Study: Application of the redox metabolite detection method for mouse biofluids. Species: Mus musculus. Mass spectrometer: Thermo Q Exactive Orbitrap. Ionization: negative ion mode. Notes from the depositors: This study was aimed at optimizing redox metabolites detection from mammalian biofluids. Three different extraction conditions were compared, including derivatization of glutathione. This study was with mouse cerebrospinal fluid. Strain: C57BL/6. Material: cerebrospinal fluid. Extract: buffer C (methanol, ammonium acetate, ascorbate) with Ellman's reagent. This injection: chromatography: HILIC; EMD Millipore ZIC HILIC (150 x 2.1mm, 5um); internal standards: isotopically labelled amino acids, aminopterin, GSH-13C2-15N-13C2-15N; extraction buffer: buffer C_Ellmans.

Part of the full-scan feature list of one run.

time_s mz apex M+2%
362 782.950 8.5e4 -
362 275.972 8.3e4 -
362 707.145 7.6e4 -
362 91.773 7.1e4 -
362 179.989 6.9e4 -
362 146.025 6.8e4 -
362 293.998 6.7e4 -
362 123.009 6.5e4 -
362 338.958 6.3e4 -
362 432.921 6.1e4 -
364 584.978 1.0e5 -
365 417.951 1.6e5 -
365 130.087 1.2e5 -
365 232.006 6.4e4 -
365 259.970 5.9e4 -
368 178.992 9.8e5 -
368 409.044 7.8e5 -
368 257.967 2.0e5 -
368 289.037 2.0e5 -
368 154.985 1.8e5 -
368 277.944 1.7e5 -
368 199.010 1.6e5 -
368 191.039 1.4e5 -
368 106.996 1.4e5 -
368 379.007 1.2e5 -
368 394.877 1.0e5 -
368 185.969 9.1e4 -
368 306.967 8.8e4 -
368 244.973 8.7e4 -
368 395.047 7.6e4 -
368 400.033 7.5e4 -
368 346.042 7.3e4 -
368 229.959 7.3e4 -
368 179.989 6.6e4 -
369 330.047 2.5e5 -
369 608.975 2.0e5 -
369 309.984 1.5e5 -
369 586.994 9.8e5 10
369 102.020 8.8e5 -
369 276.988 7.6e5 -
369 122.991 7.1e5 -
369 110.991 6.0e5 -
369 428.932 5.1e5 -
369 87.885 4.5e5 -
369 87.883 3.7e5 -
369 98.743 3.4e5 -
369 398.957 3.1e5 -
369 364.053 2.5e5 -
369 71.014 2.4e5 -
369 227.005 2.0e5 -
369 661.122 1.9e5 -
369 153.992 1.9e5 -
369 395.995 1.9e5 -
369 151.981 1.8e5 -
369 277.995 1.6e5 -
369 292.964 1.4e5 -
369 381.982 1.3e5 -
369 422.996 1.3e5 -
369 410.959 1.3e5 -
369 381.970 1.3e5 -
369 760.969 1.2e5 -
369 395.173 1.1e5 -
369 87.996 1.1e5 -
369 393.038 1.1e5 -
369 229.977 1.1e5 -
369 152.984 9.5e4 -
369 133.014 9.3e4 -
369 304.978 9.1e4 -
369 230.981 9.1e4 -
369 457.175 8.9e4 -
369 87.995 8.5e4 -
369 216.979 8.3e4 -
369 103.004 8.3e4 -
369 721.162 7.8e4 -
369 487.021 7.8e4 -
369 275.972 7.5e4 -
369 605.003 7.3e4 -
369 277.975 6.9e4 -
369 267.233 6.9e4 -
369 382.063 6.7e4 -
371 394.931 4.7e5 -
371 255.019 8.4e4 -
371 145.014 1.1e6 -
371 394.944 8.7e5 -
371 390.037 8.4e5 -
371 87.009 6.6e5 -
371 395.008 3.2e5 -
371 177.041 2.6e5 -
371 394.916 2.2e5 -
371 408.048 1.8e5 -
371 395.023 1.6e5 -
371 216.015 1.6e5 -
371 127.004 1.3e5 -
371 124.988 1.0e5 -
371 157.087 8.4e4 -
371 255.012 6.7e4 -
372 373.023 1.9e5 -
372 384.052 1.1e5 -
372 630.959 5.8e4 -
372 254.016 1.0e6 -
372 83.014 4.4e5 -
372 101.024 3.9e5 -
372 392.037 3.7e5 -
372 226.997 2.7e5 -
372 163.025 2.4e5 -
372 118.015 1.1e5 -
372 72.993 9.9e4 -
372 88.988 7.7e4 -
372 531.227 7.2e4 -
372 86.033 6.4e4 -
374 148.033 2.1e5 -
374 189.004 1.8e5 -
374 100.004 8.7e4 -
374 181.012 6.7e4 -
375 348.029 1.6e5 -
375 389.054 6.7e4 -
375 123.999 9.3e5 -
375 505.002 2.7e5 -
375 321.047 1.2e5 -
375 363.038 1.1e5 -
375 503.195 1.0e5 -
375 228.994 1.0e5 -
375 517.212 9.2e4 -
375 381.031 6.3e4 -
377 128.035 7.8e5 -
377 394.993 5.6e5 -
377 394.944 4.5e5 -
377 330.048 2.9e5 -
377 230.990 1.4e5 -
377 261.981 1.4e5 -
377 321.986 1.3e5 -
377 292.965 9.5e4 -
377 207.051 9.2e4 -
377 425.003 5.9e4 -
378 368.984 1.1e5 -
378 308.990 9.2e4 -
378 165.997 1.1e6 -
378 150.002 7.1e5 -
378 774.966 5.5e5 20
378 394.924 4.9e5 -
378 386.974 4.1e5 -
378 120.999 3.8e5 -
378 752.978 2.9e5 -
378 782.951 2.7e5 -
378 571.017 2.4e5 -
378 307.004 2.2e5 -
378 153.992 2.1e5 -
378 154.015 1.9e5 -
378 99.007 1.8e5 -
378 730.994 1.8e5 -
378 579.002 1.7e5 -
378 390.050 1.7e5 -
378 291.036 1.6e5 -
378 257.968 1.5e5 -
378 557.020 1.4e5 -
378 565.006 1.3e5 -
378 355.053 1.1e5 -
378 264.161 1.1e5 -
378 122.007 1.0e5 -
378 804.933 9.0e4 -
378 240.013 8.7e4 -
378 91.250 8.4e4 -
378 348.961 8.4e4 -
378 261.011 8.0e4 -
378 158.127 7.4e4 -
378 342.984 6.9e4 -
378 582.973 6.5e4 -
378 309.174 6.5e4 -
378 242.221 5.9e4 -
380 320.063 1.3e5 -
380 302.053 1.1e5 -
380 351.960 9.1e4 -
380 241.021 9.7e5 -
380 383.048 7.5e5 -
380 89.025 7.4e5 -
380 244.008 6.2e5 -
380 197.031 5.5e5 -
380 167.005 5.5e5 -
380 142.015 4.1e5 -
380 119.035 2.3e5 -
380 287.998 2.0e5 -
380 123.015 1.6e5 -
380 248.021 1.4e5 -
380 181.992 1.4e5 -
380 214.010 1.2e5 -
380 201.114 1.2e5 -
380 200.021 1.0e5 -
380 125.002 9.6e4 -
380 168.984 8.3e4 -
380 108.004 6.9e4 -
380 400.970 6.7e4 -
381 353.009 3.4e5 -
381 401.058 1.8e5 -
381 350.993 1.7e5 -
381 87.009 7.1e5 -
381 154.058 2.5e5 -
381 381.971 2.1e5 -
381 203.020 1.6e5 -
381 307.003 1.3e5 -
381 203.083 1.2e5 -
381 182.010 1.1e5 -
381 219.015 9.0e4 -
381 504.986 8.1e4 -
381 198.971 7.8e4 -
381 154.981 7.5e4 -
381 262.018 5.9e4 -
383 353.976 1.4e5 -
383 91.022 7.0e5 -
383 187.073 1.8e5 -
383 126.020 8.8e4 -
383 205.160 7.3e4 -
383 336.058 6.1e4 -
383 146.025 5.9e4 -
384 318.933 4.1e5 -
384 129.092 1.9e5 -
384 296.476 1.9e5 -
384 316.740 1.6e5 -
384 151.040 1.2e5 -
384 215.838 1.0e5 -
384 116.983 1.0e5 -
384 243.024 9.8e4 -
384 387.821 9.0e4 -
384 185.155 8.7e4 -
384 136.040 6.8e4 -
384 237.487 6.5e4 -
384 172.958 6.1e4 -
386 387.019 1.1e5 -
386 479.974 7.4e4 -
386 143.108 7.5e5 -
386 593.960 7.0e5 -
386 273.976 3.8e5 -
386 303.975 3.1e5 -
386 330.047 2.7e5 -
386 394.987 2.5e5 -
386 321.985 2.0e5 -
386 261.981 1.4e5 -
386 139.989 1.4e5 -
386 369.008 1.3e5 -
386 232.974 1.3e5 -
386 242.982 1.0e5 -
386 277.000 9.6e4 -
386 318.022 9.6e4 -
386 125.991 9.4e4 -
386 227.005 9.2e4 -
386 291.975 9.2e4 -
386 213.987 8.9e4 -
386 213.002 8.3e4 -
386 254.221 6.8e4 -
386 200.174 6.7e4 -
386 252.486 6.6e4 -
386 488.992 5.9e4 -
387 335.029 1.2e5 -
387 315.003 8.4e4 -
387 272.972 8.2e4 -
387 146.046 1.6e5 -
387 172.025 1.3e5 -
387 296.978 6.3e4 -
387 133.087 5.9e4 -
389 317.019 1.1e6 -
389 115.076 3.8e5 -
389 274.481 1.7e5 -
389 455.969 1.1e5 -
389 201.982 9.7e4 -
389 106.981 9.1e4 -
389 339.001 8.7e4 -
389 213.186 6.2e4 -
390 101.024 4.5e5 -
390 194.992 1.5e5 -
392 350.976 1.0e6 -
392 260.993 8.1e5 9
392 275.980 6.6e5 -
392 110.991 5.7e5 -
392 155.001 5.4e5 -
392 330.048 5.1e5 -
392 273.977 4.2e5 10
392 276.988 4.2e5 -
392 303.975 4.1e5 -
392 196.979 3.3e5 -
392 184.961 3.1e5 -
392 261.981 2.9e5 -
392 228.013 2.8e5 -
392 518.964 2.5e5 -
392 107.992 2.1e5 -
392 98.743 2.0e5 -
392 277.996 2.0e5 -
392 227.005 1.8e5 -
392 398.957 1.8e5 -
392 154.963 1.7e5 -
392 200.018 1.5e5 -
392 242.982 1.5e5 -
392 96.978 1.5e5 -
392 73.030 1.5e5 -
392 232.974 1.4e5 -
392 233.982 1.4e5 -
392 365.976 1.2e5 -
392 595.957 1.1e5 -
392 137.036 1.0e5 -
392 277.944 9.8e4 -
392 228.205 9.7e4 -
392 118.041 8.9e4 -
392 277.976 8.7e4 -
392 410.961 8.6e4 -
392 361.023 8.6e4 -
392 189.041 8.0e4 -
392 230.982 7.8e4 -
392 154.088 7.7e4 -
392 425.003 7.3e4 -
392 182.964 6.8e4 -
392 251.017 6.5e4 -
392 340.204 6.5e4 -
392 456.971 6.3e4 -
392 584.979 6.3e4 -
392 151.994 6.3e4 -
392 168.984 6.1e4 -
392 345.059 6.1e4 -
393 586.994 5.8e5 -
393 321.986 3.4e5 -
393 594.983 1.0e5 -
393 531.944 8.9e4 -
393 379.007 8.0e4 -
393 301.012 7.8e4 -
393 300.037 7.3e4 -
393 422.997 7.3e4 -
393 161.009 5.5e5 -
393 148.994 2.4e5 -
393 119.035 2.0e5 -
393 326.189 9.9e4 -
393 381.983 9.4e4 -
393 417.951 8.7e4 -
393 222.982 8.2e4 -
393 181.992 7.9e4 -
393 292.965 7.0e4 -
393 389.054 6.7e4 -
393 396.935 5.9e4 -
395 76.970 2.8e5 -
395 353.037 1.3e5 -
395 145.051 6.5e4 -
395 360.996 6.4e4 -
396 345.058 7.4e4 -
396 229.977 6.8e4 -
398 142.999 5.0e5 -
398 128.997 7.2e4 -
399 221.067 1.1e6 -
399 182.010 1.2e5 -
399 405.030 1.1e5 -
399 413.094 8.5e4 -
399 343.029 8.0e4 -
399 284.268 7.5e4 -
401 520.963 4.1e5 21
401 330.047 2.7e5 -
401 594.980 1.4e5 -
401 312.036 7.5e4 -
401 300.036 6.3e4 -
401 122.991 1.0e6 -
401 110.991 8.9e5 -
401 273.976 8.8e5 12
401 303.975 8.7e5 -
401 163.062 7.1e5 -
401 178.992 6.5e5 -
401 276.988 6.0e5 -
401 261.980 5.6e5 -
401 321.985 5.3e5 11
401 196.979 5.1e5 -
401 75.009 4.4e5 -
401 184.961 4.4e5 -
401 416.948 3.9e5 -
401 227.005 3.3e5 -
401 275.013 3.3e5 -
401 200.018 3.1e5 -
401 107.991 3.0e5 -
401 228.013 2.8e5 -
401 154.963 2.8e5 -
401 193.008 2.7e5 -
401 277.995 2.6e5 -
401 812.924 2.5e5 -
401 98.743 2.5e5 -
401 242.982 2.4e5 -
401 232.973 2.3e5 -
401 124.994 2.2e5 -
401 398.956 2.2e5 -
401 120.999 1.8e5 -
401 365.975 1.4e5 -
401 587.996 1.4e5 -
401 379.007 1.4e5 -
401 531.943 1.3e5 -
401 301.011 1.1e5 -
401 277.975 1.0e5 -
401 277.944 9.5e4 -
401 84.009 9.2e4 -
401 292.965 9.1e4 -
401 343.968 9.1e4 -
401 167.005 9.0e4 -
401 345.001 8.9e4 -
401 517.213 7.9e4 -
401 338.958 7.5e4 -
401 108.004 7.4e4 -
401 227.071 7.0e4 -
401 86.000 6.9e4 -
401 250.145 6.8e4 -
401 197.977 6.6e4 -
